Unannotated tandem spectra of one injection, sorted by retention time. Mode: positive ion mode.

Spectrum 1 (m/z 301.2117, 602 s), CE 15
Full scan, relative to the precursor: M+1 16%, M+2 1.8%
main peaks: 136.833; 141.074; 181.050; 197.108; 244.145; 272.268; 274.288; 278.948; 282.140; 299.155

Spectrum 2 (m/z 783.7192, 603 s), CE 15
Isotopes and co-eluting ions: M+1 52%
main peaks: 783.719 | other peaks: 189.051; 226.951; 309.278; 359.209; 378.895; 501.415; 512.143; 703.263; 743.853

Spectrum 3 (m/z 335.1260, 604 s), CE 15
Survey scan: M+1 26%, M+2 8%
main peaks: 126.944; 176.217; 215.823; 218.097; 223.020; 235.929; 250.919; 254.191; 294.053; 310.318

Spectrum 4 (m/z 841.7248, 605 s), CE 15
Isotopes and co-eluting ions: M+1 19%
main peaks: 841.719 | other peaks: 129.125; 232.901; 357.032; 359.376; 420.108; 436.119; 439.305; 563.711; 564.703

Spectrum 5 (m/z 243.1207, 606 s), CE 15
main peaks: 129.070; 139.113; 159.103; 162.093; 163.091; 164.070; 173.098; 184.117; 184.887; 197.251

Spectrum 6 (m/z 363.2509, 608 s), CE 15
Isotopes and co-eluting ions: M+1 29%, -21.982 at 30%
main peaks: 127.025; 144.912; 176.922; 190.207; 287.923; 301.164; 301.331; 303.294; 321.278; 359.086

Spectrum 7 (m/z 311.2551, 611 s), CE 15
main peaks: 107.061; 173.084; 187.086; 190.132; 209.080; 215.117; 218.071; 251.092; 268.263; 296.293

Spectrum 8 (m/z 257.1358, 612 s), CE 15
main peaks: 153.069; 164.093; 166.065; 173.081; 173.095; 178.074; 200.236; 212.112; 216.127; 230.076

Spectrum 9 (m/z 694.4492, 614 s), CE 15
main peaks: 164.995; 311.149; 311.293; 470.140; 532.888; 549.796; 641.140; 684.451; 694.441; 694.455

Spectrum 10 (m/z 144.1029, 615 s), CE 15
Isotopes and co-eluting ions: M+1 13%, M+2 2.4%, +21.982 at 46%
main peaks: 120.635; 132.298; 144.104

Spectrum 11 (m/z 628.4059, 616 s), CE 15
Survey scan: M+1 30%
main peaks: 380.986; 628.399; 628.412 | other peaks: 102.927; 212.967; 310.101; 362.246; 459.492; 497.993; 562.806

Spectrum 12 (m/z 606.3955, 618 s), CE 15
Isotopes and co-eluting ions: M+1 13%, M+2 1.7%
main peaks: 606.393 | other peaks: 232.972; 384.006; 469.373; 528.062; 546.664; 546.937; 550.828; 589.201; 593.421

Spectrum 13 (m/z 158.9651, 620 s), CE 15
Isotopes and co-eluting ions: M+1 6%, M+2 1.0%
main peaks: 102.048; 118.067; 119.017; 125.085; 142.064; 143.076; 147.998

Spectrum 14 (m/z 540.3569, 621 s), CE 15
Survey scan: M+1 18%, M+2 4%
main peaks: 135.002; 263.003; 313.762; 315.309; 432.332; 469.704; 483.979; 540.355 | other peaks: 317.856; 489.586

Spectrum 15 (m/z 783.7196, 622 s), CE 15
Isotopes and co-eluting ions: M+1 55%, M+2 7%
main peaks: 783.722 | other peaks: 226.955; 377.377; 422.735; 457.862; 467.021; 515.302; 616.009; 631.011; 690.703

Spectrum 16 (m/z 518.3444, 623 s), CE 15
main peaks: 189.052; 246.073; 293.914; 327.252; 482.700; 518.341

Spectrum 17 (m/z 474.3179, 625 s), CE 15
main peaks: 155.997; 226.207; 239.243; 318.749; 349.784; 356.016; 375.832; 424.087; 427.816; 474.319

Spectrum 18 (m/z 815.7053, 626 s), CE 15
main peaks: 537.491; 815.710 | other peaks: 202.095; 209.013; 291.311; 412.709; 560.484; 573.479; 670.843; 671.345

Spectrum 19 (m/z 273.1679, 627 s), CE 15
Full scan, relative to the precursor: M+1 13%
main peaks: 120.083; 130.064; 134.087; 135.091; 151.073; 180.083; 181.953; 255.176; 273.164; 273.172

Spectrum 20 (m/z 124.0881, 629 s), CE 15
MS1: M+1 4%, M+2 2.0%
main peaks: 103.050; 104.112; 112.118; 124.088

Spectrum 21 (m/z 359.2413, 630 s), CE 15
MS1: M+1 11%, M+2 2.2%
main peaks: 359.241 | other peaks: 141.831; 164.124; 167.108; 173.042; 176.082; 224.033; 225.036; 230.943; 284.062

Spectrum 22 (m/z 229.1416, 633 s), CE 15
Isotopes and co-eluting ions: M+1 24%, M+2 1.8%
main peaks: 104.025; 146.043; 160.088; 174.123; 174.129; 188.104; 210.083; 216.900; 218.749; 220.083

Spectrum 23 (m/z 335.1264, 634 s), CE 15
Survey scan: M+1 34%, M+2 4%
main peaks: 105.029; 107.071; 127.027; 135.086; 138.086; 202.891; 218.193; 281.213; 293.115; 296.082

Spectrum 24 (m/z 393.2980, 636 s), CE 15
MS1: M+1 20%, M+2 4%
main peaks: 103.916; 109.129; 113.154; 120.990; 174.944; 197.970; 200.128; 216.152; 366.445; 393.298

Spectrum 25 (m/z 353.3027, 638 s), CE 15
main peaks: 103.074; 107.022; 165.072; 184.886; 186.118; 217.082; 296.291; 312.104; 325.200; 353.307

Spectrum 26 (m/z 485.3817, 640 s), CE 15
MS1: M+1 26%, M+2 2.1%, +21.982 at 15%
main peaks: 111.046; 148.002; 184.889; 235.980; 351.155; 355.064; 359.169; 453.215; 485.385

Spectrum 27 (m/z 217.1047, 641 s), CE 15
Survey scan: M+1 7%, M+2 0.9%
main peaks: 111.939; 118.032; 119.148; 126.078; 130.075; 138.920; 141.182; 161.063; 165.006; 179.113

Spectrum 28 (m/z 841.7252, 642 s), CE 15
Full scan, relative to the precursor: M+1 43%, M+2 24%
main peaks: 841.721 | other peaks: 135.116; 456.885; 537.488; 551.211; 559.464; 622.449; 687.638; 690.497; 738.812

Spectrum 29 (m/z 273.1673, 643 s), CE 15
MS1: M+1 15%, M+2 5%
main peaks: 126.091; 179.119; 186.125; 191.122; 200.125; 228.174; 258.139; 273.168

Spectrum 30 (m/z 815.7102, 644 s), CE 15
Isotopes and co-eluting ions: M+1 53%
main peaks: 150.095; 365.743; 573.480; 815.699; 815.715 | other peaks: 170.999; 312.064; 387.147; 537.489; 693.128

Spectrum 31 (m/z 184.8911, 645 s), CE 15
main peaks: 107.063; 115.052; 127.055; 128.051; 131.028; 147.092; 156.081; 169.093; 170.083

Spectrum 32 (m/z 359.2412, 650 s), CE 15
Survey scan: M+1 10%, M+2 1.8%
main peaks: 359.243 | other peaks: 129.958; 203.151; 247.923; 257.022; 269.246; 300.177; 321.657; 324.225; 330.101

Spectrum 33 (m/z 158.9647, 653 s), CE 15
main peaks: 105.035; 115.006; 115.054; 116.048; 157.089

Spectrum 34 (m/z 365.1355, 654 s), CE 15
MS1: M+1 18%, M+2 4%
main peaks: 168.176; 185.887; 194.961; 224.923; 230.082; 233.109; 290.865; 309.141; 332.149; 365.139

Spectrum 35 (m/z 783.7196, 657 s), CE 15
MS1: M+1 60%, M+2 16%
main peaks: 783.718 | other peaks: 249.305; 345.203; 395.040; 408.904; 463.877; 550.956; 590.354; 602.321; 636.716

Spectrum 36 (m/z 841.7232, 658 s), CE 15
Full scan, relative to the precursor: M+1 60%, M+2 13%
main peaks: 841.720; 841.735 | other peaks: 438.990; 537.485; 563.511; 585.477; 585.491; 586.493; 632.635; 635.473

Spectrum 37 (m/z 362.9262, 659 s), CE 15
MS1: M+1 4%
main peaks: 252.146; 287.713; 322.807; 331.190

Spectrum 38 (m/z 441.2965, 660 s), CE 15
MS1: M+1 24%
main peaks: 123.940; 233.289; 240.265; 252.820; 265.984; 315.158; 343.902; 404.694; 436.698; 441.295

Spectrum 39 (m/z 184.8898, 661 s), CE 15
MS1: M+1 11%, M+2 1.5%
main peaks: 120.081; 128.062; 131.073; 142.066; 158.082

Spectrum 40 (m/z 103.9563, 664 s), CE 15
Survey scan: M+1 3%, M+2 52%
main peaks: 100.333; 101.018

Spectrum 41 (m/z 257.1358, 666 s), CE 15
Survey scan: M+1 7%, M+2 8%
main peaks: 141.074; 144.083; 200.120; 202.107; 257.136

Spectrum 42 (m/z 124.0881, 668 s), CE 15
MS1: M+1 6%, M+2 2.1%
main peaks: 108.411; 119.162; 120.952; 124.087

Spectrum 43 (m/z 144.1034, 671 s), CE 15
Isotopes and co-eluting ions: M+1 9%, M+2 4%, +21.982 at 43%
main peaks: 104.959; 132.071; 140.048; 144.104

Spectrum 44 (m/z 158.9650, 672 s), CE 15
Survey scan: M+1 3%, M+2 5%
main peaks: 105.034; 105.053; 110.104; 114.046; 117.069; 117.949; 118.008; 122.068; 129.978; 153.079

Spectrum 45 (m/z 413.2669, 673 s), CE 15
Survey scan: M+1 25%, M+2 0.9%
main peaks: 167.073; 189.023; 199.040; 283.264; 318.659; 334.135; 354.936; 375.352; 375.666; 401.195

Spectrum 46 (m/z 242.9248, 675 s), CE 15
main peaks: 131.073; 133.075; 135.093; 143.072; 148.084; 156.082; 173.106; 187.136; 198.103; 214.128

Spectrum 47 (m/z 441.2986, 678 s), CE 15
main peaks: 179.965; 223.095; 244.145; 251.738; 266.002; 291.848; 306.939; 398.125; 399.734; 441.300

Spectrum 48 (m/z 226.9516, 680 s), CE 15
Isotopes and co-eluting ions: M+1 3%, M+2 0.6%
main peaks: 135.102; 136.877; 170.074; 174.105; 190.123; 195.116; 208.092; 209.118; 212.107; 224.934

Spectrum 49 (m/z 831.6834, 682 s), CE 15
main peaks: 120.990; 270.975; 328.915; 436.904; 475.378; 628.756; 651.786; 700.779; 721.801; 831.684

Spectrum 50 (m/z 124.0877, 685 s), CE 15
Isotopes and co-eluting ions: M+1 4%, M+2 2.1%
main peaks: 106.035; 106.085; 109.146; 116.133; 124.089

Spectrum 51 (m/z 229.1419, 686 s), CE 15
main peaks: 121.076; 136.053; 144.105; 149.081; 162.103; 167.073; 174.088; 176.113; 212.121; 229.142

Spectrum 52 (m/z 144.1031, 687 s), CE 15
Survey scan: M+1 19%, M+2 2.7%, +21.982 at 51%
main peaks: 106.065; 144.105

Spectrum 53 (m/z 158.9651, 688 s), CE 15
main peaks: 109.041; 111.842; 112.840; 113.026; 115.055; 115.108; 128.062; 128.151; 132.141; 137.102

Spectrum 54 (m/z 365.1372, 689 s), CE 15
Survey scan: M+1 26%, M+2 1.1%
main peaks: 225.106; 225.147; 227.128; 259.769; 277.286; 290.133; 321.727; 322.168; 335.382; 365.137

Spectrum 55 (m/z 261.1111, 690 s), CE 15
main peaks: 100.047; 119.074; 139.054; 146.071; 146.098; 161.115; 166.065; 167.072; 192.105; 261.114

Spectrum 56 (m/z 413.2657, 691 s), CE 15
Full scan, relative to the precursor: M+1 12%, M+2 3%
main peaks: 100.952; 184.030; 187.058; 203.063; 257.822; 269.930; 301.139; 326.947; 404.137; 413.268

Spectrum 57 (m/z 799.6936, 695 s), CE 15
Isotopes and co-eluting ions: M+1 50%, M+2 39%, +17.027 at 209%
main peaks: 174.940; 234.896; 257.014; 264.230; 324.980; 398.886; 458.869; 563.126; 755.585; 799.685

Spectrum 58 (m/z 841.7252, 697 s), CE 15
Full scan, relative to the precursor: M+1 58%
main peaks: 841.733 | other peaks: 439.775; 491.499; 501.016; 538.481; 566.522; 585.479; 585.492; 599.489; 788.454

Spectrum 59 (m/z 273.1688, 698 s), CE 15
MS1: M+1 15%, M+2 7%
main peaks: 129.068; 170.060; 174.068; 202.039; 202.124; 215.129; 225.127; 232.119; 259.227; 273.167

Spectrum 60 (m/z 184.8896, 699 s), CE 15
main peaks: 112.082; 121.088; 130.065; 145.026; 147.076; 153.062; 154.142; 158.100; 174.853; 183.079

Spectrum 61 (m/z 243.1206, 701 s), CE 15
main peaks: 119.060; 144.070; 161.018; 185.106; 200.121; 201.117; 206.163; 217.101; 217.113; 227.085

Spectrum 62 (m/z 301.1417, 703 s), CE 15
main peaks: 117.005; 169.077; 196.114; 259.191; 285.144; 301.141

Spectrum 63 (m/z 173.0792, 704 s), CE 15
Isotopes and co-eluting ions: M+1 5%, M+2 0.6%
main peaks: 114.977; 117.058; 118.065; 120.080; 131.069; 139.929; 144.083; 155.086; 159.101; 160.945

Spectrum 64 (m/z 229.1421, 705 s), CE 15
main peaks: 106.065; 114.958; 148.087; 148.093; 161.118; 200.108; 201.143; 202.123; 215.092; 229.141

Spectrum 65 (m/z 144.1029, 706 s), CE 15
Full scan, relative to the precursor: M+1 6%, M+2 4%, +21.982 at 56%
main peaks: 103.954

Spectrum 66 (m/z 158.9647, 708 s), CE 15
main peaks: 107.079; 116.059; 118.112; 119.874; 122.105; 124.916; 138.053; 142.044; 147.862; 153.011

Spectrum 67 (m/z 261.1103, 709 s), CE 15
main peaks: 167.076; 176.119; 187.124; 192.097; 204.090; 216.067; 230.077; 245.071; 257.222; 261.106

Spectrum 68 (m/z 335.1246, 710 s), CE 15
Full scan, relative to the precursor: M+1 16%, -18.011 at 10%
main peaks: 104.048; 173.083; 208.092; 280.180; 292.150; 303.376

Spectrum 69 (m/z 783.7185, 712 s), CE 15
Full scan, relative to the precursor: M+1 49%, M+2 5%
main peaks: 783.718 | other peaks: 311.005; 399.943; 403.788; 443.675; 483.889; 505.701; 570.542; 683.620; 706.639

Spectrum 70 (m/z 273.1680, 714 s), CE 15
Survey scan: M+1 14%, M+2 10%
main peaks: 132.081; 157.097; 158.098; 170.096; 170.857; 180.085; 216.111; 233.202; 259.117; 273.169

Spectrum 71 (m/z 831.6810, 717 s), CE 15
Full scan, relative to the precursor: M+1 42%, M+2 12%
main peaks: 289.108; 345.156; 529.612; 567.759; 602.757; 616.853; 678.213; 734.162; 802.784; 831.685

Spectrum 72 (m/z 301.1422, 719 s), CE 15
main peaks: 126.064; 158.083; 162.833; 228.759; 232.211; 253.744; 253.887; 281.786; 287.793; 290.855

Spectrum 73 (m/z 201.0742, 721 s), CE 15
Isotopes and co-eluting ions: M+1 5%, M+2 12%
main peaks: 107.076; 128.070; 130.063; 132.079; 134.096; 144.084; 147.077; 163.124

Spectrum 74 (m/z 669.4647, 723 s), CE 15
main peaks: 226.959; 231.061; 272.929; 279.094; 283.261; 311.300; 373.023; 557.414; 574.478; 669.458

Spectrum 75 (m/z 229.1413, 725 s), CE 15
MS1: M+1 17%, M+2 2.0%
main peaks: 114.064; 118.063; 133.076; 170.083; 174.106; 188.128; 201.129; 203.138; 213.825; 229.140

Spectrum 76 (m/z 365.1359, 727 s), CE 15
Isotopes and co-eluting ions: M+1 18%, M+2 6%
main peaks: 107.946; 165.805; 196.967; 213.886; 269.721; 275.315; 310.872; 313.228; 360.725; 365.137

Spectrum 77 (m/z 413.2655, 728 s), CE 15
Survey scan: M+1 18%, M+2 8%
main peaks: 134.998; 199.851; 219.029; 249.715; 277.136; 305.714; 321.816; 365.133; 381.943; 402.993

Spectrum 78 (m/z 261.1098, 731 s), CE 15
main peaks: 135.032; 167.070; 188.096; 201.037; 204.081; 204.126; 205.101; 230.069; 231.080

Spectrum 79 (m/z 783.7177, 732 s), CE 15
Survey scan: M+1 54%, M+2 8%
main peaks: 783.718 | other peaks: 140.874; 358.349; 428.941; 434.532; 482.673; 534.258; 568.041; 674.997; 757.016

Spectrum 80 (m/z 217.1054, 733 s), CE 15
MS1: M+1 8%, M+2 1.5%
main peaks: 128.064; 129.068; 159.066; 163.083; 167.086; 172.078; 175.036; 176.107; 185.079; 217.105

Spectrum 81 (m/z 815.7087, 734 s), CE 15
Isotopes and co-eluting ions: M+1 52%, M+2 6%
main peaks: 401.121; 551.498; 815.698; 815.718 | other peaks: 557.139; 573.486; 581.622; 623.199; 747.040; 768.728

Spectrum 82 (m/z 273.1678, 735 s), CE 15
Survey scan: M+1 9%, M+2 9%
main peaks: 134.903; 160.114; 164.159; 174.987; 194.070; 202.868; 203.162; 216.089; 270.817; 273.164

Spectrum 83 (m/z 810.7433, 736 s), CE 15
main peaks: 345.131; 482.432; 537.479; 552.509; 571.767; 646.437; 755.486; 759.342; 781.508; 810.733

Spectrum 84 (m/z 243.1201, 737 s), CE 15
main peaks: 120.083; 124.086; 131.087; 144.080; 148.088; 167.073; 182.192; 185.121; 214.086; 214.102

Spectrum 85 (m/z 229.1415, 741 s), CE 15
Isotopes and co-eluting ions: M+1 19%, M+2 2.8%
main peaks: 125.015; 148.088; 154.062; 156.077; 160.060; 172.085; 174.129; 184.088; 190.165; 229.142

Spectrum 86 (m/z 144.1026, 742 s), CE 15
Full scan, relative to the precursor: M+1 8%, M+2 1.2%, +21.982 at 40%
main peaks: 144.081

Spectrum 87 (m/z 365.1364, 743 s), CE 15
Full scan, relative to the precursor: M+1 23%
main peaks: 221.994; 235.102; 240.899; 256.262; 265.085; 291.188; 297.923; 306.188; 314.928; 365.135

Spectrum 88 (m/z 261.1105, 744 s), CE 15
main peaks: 106.066; 119.069; 120.085; 134.072; 135.093; 159.094; 162.129; 169.898; 203.065; 232.070

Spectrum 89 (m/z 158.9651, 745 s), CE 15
main peaks: 143.072; 147.090

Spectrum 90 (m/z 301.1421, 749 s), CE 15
main peaks: 147.103; 161.019; 204.173; 246.219; 301.139

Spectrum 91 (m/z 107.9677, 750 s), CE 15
main peaks: 108.082

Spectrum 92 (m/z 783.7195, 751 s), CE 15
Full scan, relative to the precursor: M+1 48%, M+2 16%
main peaks: 783.717 | other peaks: 284.734; 292.775; 360.255; 482.332; 515.676; 543.053; 553.982; 627.842; 741.725

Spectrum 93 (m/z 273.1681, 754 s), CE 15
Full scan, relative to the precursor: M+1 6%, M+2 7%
main peaks: 120.081; 147.107; 155.947; 160.115; 168.077; 177.102; 179.122; 221.224; 227.130; 273.166

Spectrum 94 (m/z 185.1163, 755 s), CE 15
main peaks: 106.133; 117.094; 119.062; 121.048; 134.829; 157.075; 167.888; 171.107; 174.787; 180.881

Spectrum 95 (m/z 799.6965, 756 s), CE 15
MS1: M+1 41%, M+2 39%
main peaks: 185.963; 460.353; 538.438; 597.538; 623.233; 686.999; 745.070; 749.439; 749.929; 799.685

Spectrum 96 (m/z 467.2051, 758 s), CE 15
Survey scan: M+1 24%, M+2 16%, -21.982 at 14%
main peaks: 109.101; 198.994; 243.959; 277.092; 311.090; 355.095; 467.207 | other peaks: 215.129; 242.951; 253.160

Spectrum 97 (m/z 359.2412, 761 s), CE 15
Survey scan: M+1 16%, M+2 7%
main peaks: 119.086; 170.828; 240.797; 245.918; 318.793; 354.732; 359.244 | other peaks: 105.031; 183.093; 248.880

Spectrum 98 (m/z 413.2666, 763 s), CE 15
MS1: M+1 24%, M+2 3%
main peaks: 116.906; 295.998; 303.005; 313.218; 316.240; 324.852; 332.054; 345.084; 366.413; 367.877

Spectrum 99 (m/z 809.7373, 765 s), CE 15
main peaks: 216.925; 481.855; 523.482; 537.484; 538.487; 552.490; 591.522; 778.400; 809.731; 809.747

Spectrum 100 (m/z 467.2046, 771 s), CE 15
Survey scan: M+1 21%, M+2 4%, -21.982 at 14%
main peaks: 198.963; 311.088; 351.989; 355.079; 355.088; 364.431; 400.432; 412.307; 431.123; 467.209

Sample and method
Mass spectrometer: Waters SYNAPT G2-S
